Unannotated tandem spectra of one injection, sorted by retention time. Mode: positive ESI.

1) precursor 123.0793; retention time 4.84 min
m/z,INTENSITY
108.934,58
83.061,999
82.053,159
58.013,62

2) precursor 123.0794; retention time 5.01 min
m/z,INTENSITY
119.008,48
85.029,44
83.061,999
82.053,121

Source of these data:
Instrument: Q Exactive
Study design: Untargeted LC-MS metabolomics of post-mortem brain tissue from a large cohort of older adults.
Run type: blank
Study: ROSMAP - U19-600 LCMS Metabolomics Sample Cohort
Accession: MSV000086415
